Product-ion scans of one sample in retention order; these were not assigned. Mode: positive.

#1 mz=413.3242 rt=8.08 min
strong [over 20%] | 413.3246 / 337.2041 / 371.2637 / 264.2661 / 339.2188 / 198.9669 / 362.2571 / 216.9779 / 258.0410 / 163.0146 / 86.0974
weak [up to 20%] | 184.0746 / 362.7614 / 371.7638 / 357.2289 / 124.9985 / 380.2712 / 338.2076 / 372.2669 / 355.2142 / 180.9579 / 345.2063 / 172.9522 / 380.7683 / 363.2251 / 190.9618 / 331.2091 / 234.9824

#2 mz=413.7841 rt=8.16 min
strong [over 20%] | 371.2650 / 362.2590 / 339.2205 / 264.2692 / 337.2041 / 198.9679 / 216.9777 / 380.2687 / 258.0410 / 180.9571 / 184.0720 / 371.7693 / 86.0977 / 362.7587 / 357.2300 / 163.0160 / 359.2480 / 343.1958 / 372.2676
weak [up to 20%] | 124.9990 / 331.2146 / 363.2673 / 355.2168 / 240.0340 / 363.2212 / 162.9457 / 104.1070 / 345.2104

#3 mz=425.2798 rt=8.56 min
strong [over 20%] | 367.1946 / 343.1951 / 361.2052 / 163.0148 / 368.1980
weak [up to 20%] | 124.9993 / 86.0955 / 371.2259 / 362.2090 / 198.9679 / 344.1957 / 240.9178 / 419.2507 / 184.0735 / 181.0260 / 180.9558 / 369.2055 / 389.2337 / 331.2180 / 360.8473 / 216.9783 / 359.2496 / 345.2069 / 313.2070 / 343.1601 / 166.0632 / 258.0399 / 264.2739

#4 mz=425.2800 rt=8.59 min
strong [over 20%] | 367.1943 / 343.1946 / 423.3427 / 163.0155 / 361.2042 / 368.1960 / 184.0722
weak [up to 20%] | 124.9990 / 86.0944 / 216.9778 / 331.2129 / 181.0247 / 385.2032 / 419.2604 / 180.9566 / 240.9176 / 344.1962 / 371.2184 / 359.2405 / 222.9046 / 339.2267 / 341.2398 / 81.0692 / 362.2108 / 313.2074 / 360.8562 / 367.2602 / 258.0441

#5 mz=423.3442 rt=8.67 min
strong [over 20%] | 367.1949 / 423.3445 / 343.1924 / 163.0161 / 361.2052 / 344.1985 / 124.9986
weak [up to 20%] | 368.1974 / 184.0750 / 331.2132 / 240.9175 / 339.2208 / 313.2035 / 353.2004 / 337.2038 / 362.2109 / 86.0978 / 181.0259 / 419.2553 / 371.2319 / 363.2245 / 220.9352 / 216.9745 / 385.2024 / 341.2342 / 371.2078 / 389.2368

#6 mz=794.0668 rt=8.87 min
strong [over 20%] | 184.0726 / 146.9812
weak [up to 20%] | 782.5676 / 621.4841 / 651.5346 / 185.0755 / 605.5494 / 745.4783 / 606.5525 / 783.5739 / 723.4944 / 86.0974 / 728.5238 / 599.4993 / 790.6212 / 622.4896 / 124.9994 / 577.5179 / 735.5278 / 478.3271 / 652.5406 / 727.5729 / 733.5079 / 732.5007 / 186.0770 / 526.3309 / 746.4801 / 791.5659

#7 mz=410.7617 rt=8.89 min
strong [over 20%] | 343.1942 / 361.2051 / 163.0149
weak [up to 20%] | 124.9993 / 344.2006 / 184.0731 / 362.2064 / 86.0975 / 313.2061 / 331.2157 / 339.2213 / 319.1942

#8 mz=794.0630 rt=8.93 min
strong [over 20%] | 184.0725 / 146.9812
weak [up to 20%] | 782.5675 / 621.4872 / 651.5315 / 185.0753 / 745.4796 / 599.5013 / 783.5723 / 605.5519 / 723.4944 / 728.5238 / 652.5382 / 186.0767 / 790.6205 / 606.5507 / 746.4769 / 86.0959 / 622.4845 / 733.5062 / 600.5034 / 735.5269 / 724.5001 / 791.5684 / 790.5705 / 784.5808 / 577.5202 / 164.9922

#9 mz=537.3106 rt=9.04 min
strong [over 20%] | 537.3082
weak [up to 20%] | 331.2151 / 184.0701

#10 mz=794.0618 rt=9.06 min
strong [over 20%] | 184.0728 / 146.9810
weak [up to 20%] | 782.5687 / 651.5363 / 621.4855 / 745.4760 / 185.0763 / 599.4998 / 723.4966 / 783.5724 / 86.0971 / 605.5494 / 733.5190 / 652.5422 / 606.5553 / 728.5283 / 186.0780 / 724.4941 / 600.5071 / 577.5188 / 622.4921 / 746.4857 / 734.5127 / 735.5214 / 790.6219 / 754.5400 / 790.5692 / 756.5473

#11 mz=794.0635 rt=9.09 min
strong [over 20%] | 184.0727 / 146.9817 / 782.5682
weak [up to 20%] | 621.4866 / 599.5025 / 185.0755 / 651.5357 / 745.4771 / 783.5729 / 605.5527 / 723.4927 / 577.5201 / 186.0786 / 754.5318 / 86.0974 / 652.5383 / 622.4890 / 728.5197 / 733.5140 / 724.4954 / 790.6214 / 735.5269 / 746.4854 / 606.5571 / 478.3250 / 784.5753 / 791.5729 / 124.9993

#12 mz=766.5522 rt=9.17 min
strong [over 20%] | 184.0727 / 185.0766 / 146.9816
weak [up to 20%] | 627.5355 / 186.0756 / 707.4970 / 754.5368 / 709.5157 / 763.6022 / 621.4885 / 723.5018 / 571.4713 / 764.5988 / 755.5395 / 124.9996 / 86.0970 / 728.5182 / 708.5004 / 695.4576 / 599.5060 / 549.4905 / 669.4434 / 561.5240 / 577.5144 / 628.5307 / 756.5487 / 724.4903 / 729.5189

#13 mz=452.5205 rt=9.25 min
strong [over 20%] | 452.5187
weak [up to 20%] | 451.3784 / 451.2324 / 452.3768

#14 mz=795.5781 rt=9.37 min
strong [over 20%] | 184.0733 / 146.9815 / 780.5504 / 782.5668 / 781.5532
weak [up to 20%] | 597.4872 / 721.4759 / 745.4801 / 621.4839 / 723.4970 / 599.5015 / 651.5310 / 86.0962 / 722.4821 / 783.5719 / 754.5338 / 598.4891 / 162.9535 / 185.0760 / 746.4827 / 625.5120 / 622.4874 / 652.5425 / 577.5209 / 575.5042 / 164.9924 / 600.5096 / 724.4995

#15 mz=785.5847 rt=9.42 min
strong [over 20%] | 184.0729 / 146.9814 / 782.5669
weak [up to 20%] | 723.4926 / 599.5007 / 783.5716 / 577.5189 / 724.4969 / 600.5034 / 185.0761 / 578.5235 / 86.0967 / 598.4886 / 164.9919 / 781.5576 / 725.5049 / 601.5096 / 576.5077 / 722.4794

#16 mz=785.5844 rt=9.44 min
strong [over 20%] | 184.0729 / 146.9814 / 782.5664
weak [up to 20%] | 723.4924 / 783.5706 / 599.4996 / 577.5181 / 724.4977 / 600.5032 / 185.0763 / 86.0970 / 578.5232 / 598.4888 / 781.5573 / 164.9921 / 722.4815 / 725.5028 / 785.5872

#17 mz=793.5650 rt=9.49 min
strong [over 20%] | 184.0729 / 146.9814 / 780.5543
weak [up to 20%] | 782.5624 / 721.4789 / 185.0754 / 597.4818 / 781.5519 / 722.4817 / 747.4911 / 605.5559 / 623.4990 / 599.5002 / 649.5164 / 790.5363 / 621.4910 / 86.0968 / 723.4893 / 598.4896 / 745.4818 / 749.5088 / 575.5061 / 783.5674 / 751.5243 / 627.5366 / 164.0079 / 606.5483 / 603.5342

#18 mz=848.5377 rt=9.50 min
strong [over 20%] | 780.5521 / 781.5560 / 782.5685 / 146.9806 / 721.4814 / 597.4833
weak [up to 20%] | 783.5695 / 722.4771 / 598.4836 / 575.5029 / 723.4921 / 184.0738 / 86.0976 / 599.5075 / 724.4995 / 164.9923 / 577.5196 / 791.5212 / 848.5391 / 780.4290 / 845.5826 / 600.4971 / 784.5852 / 597.4360 / 845.0720

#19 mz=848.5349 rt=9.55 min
strong [over 20%] | 780.5530 / 781.5555 / 782.5654 / 146.9812 / 721.4764 / 597.4888 / 722.4819
weak [up to 20%] | 723.4904 / 598.4871 / 783.5784 / 86.0956 / 575.5005 / 599.5020 / 184.0749 / 845.0667 / 577.5129 / 724.5081 / 845.5665 / 164.9935 / 789.4894 / 725.5041 / 147.9856 / 846.0720

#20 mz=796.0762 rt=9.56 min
strong [over 20%] | 146.9812 / 184.0729 / 780.5528 / 597.4846 / 782.5677 / 781.5527 / 721.4801
weak [up to 20%] | 747.4943 / 86.0961 / 723.4907 / 722.4853 / 623.5023 / 749.5094 / 599.5002 / 598.4948 / 748.4943 / 783.5679 / 164.9929 / 575.5003 / 751.5296 / 624.5046 / 185.0769 / 625.5073 / 601.5153 / 576.5049 / 621.4835 / 627.5265 / 793.5353

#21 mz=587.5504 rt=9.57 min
strong [over 20%] | 587.5469
weak [up to 20%] | 587.4557

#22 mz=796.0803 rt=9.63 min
strong [over 20%] | 146.9814 / 184.0728 / 780.5517 / 721.4788 / 782.5642 / 597.4863 / 781.5590 / 623.4961
weak [up to 20%] | 722.4813 / 747.4979 / 575.5020 / 598.4885 / 723.4921 / 625.5218 / 749.5102 / 748.4976 / 624.5027 / 86.0966 / 783.5682 / 601.5147 / 164.9917 / 599.4931 / 751.5234 / 627.5323 / 577.5170 / 576.5045 / 793.5862 / 745.4818

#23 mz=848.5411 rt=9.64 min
strong [over 20%] | 780.5520 / 781.5546 / 782.5620 / 721.4799 / 146.9816 / 597.4831
weak [up to 20%] | 722.4821 / 598.4901 / 783.5813 / 723.4961 / 575.5081 / 599.4987 / 86.0957 / 184.0732 / 576.5089 / 845.0674 / 724.5038 / 164.9930 / 577.5139 / 846.6372 / 784.5638 / 780.4230

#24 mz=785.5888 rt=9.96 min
strong [over 20%] | 184.0728
weak [up to 20%] | 146.9820 / 782.5630 / 723.4901 / 783.5695 / 599.5008 / 185.0751 / 577.5173 / 724.5013 / 785.5884 / 600.5029 / 86.0970

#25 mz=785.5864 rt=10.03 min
strong [over 20%] | 184.0730
weak [up to 20%] | 146.9818 / 782.5666 / 599.5001 / 783.5674 / 723.4910 / 185.0770 / 577.5164 / 785.5924 / 724.4987 / 86.0970 / 600.5039

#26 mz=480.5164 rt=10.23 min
strong [over 20%] | 480.5146
weak [up to 20%] | 478.5388

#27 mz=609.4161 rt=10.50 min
strong [over 20%] | 609.4179
weak [up to 20%] | 158.9640 / 265.9605 / 283.2609 / 129.9862 / 90.9742 / 226.9517 / 255.2294 / 606.4122

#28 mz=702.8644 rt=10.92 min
strong [over 20%] | 226.9499 / 158.9626
weak [up to 20%] | 362.9252 / 294.9381 / 227.9549 / 90.9761 / 430.9138 / 265.9633

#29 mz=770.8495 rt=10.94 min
strong [over 20%] | 226.9509 / 362.9259
weak [up to 20%] | 184.0740 / 158.9630 / 430.9127 / 294.9388 / 265.9644 / 90.9779 / 227.9516 / 498.9034 / 129.9877 / 146.9850

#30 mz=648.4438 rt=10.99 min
strong [over 20%] | 648.4453 / 226.9511
weak [up to 20%] | 158.9628 / 243.9393 / 242.9223 / 129.9855 / 90.9778

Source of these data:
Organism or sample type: Mus musculus
Instrument: impact
Preparation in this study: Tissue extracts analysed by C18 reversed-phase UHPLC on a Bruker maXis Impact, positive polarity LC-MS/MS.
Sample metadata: material: cervix; method: C18 RP-UHPLC positive maXis Impact; treatment: GBS colonization
Keywords: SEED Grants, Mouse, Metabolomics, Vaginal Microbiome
